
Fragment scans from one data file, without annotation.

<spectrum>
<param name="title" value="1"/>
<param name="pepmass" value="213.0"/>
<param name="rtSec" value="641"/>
<m_z>127.0</m_z>
<y>1000</y>
</spectrum>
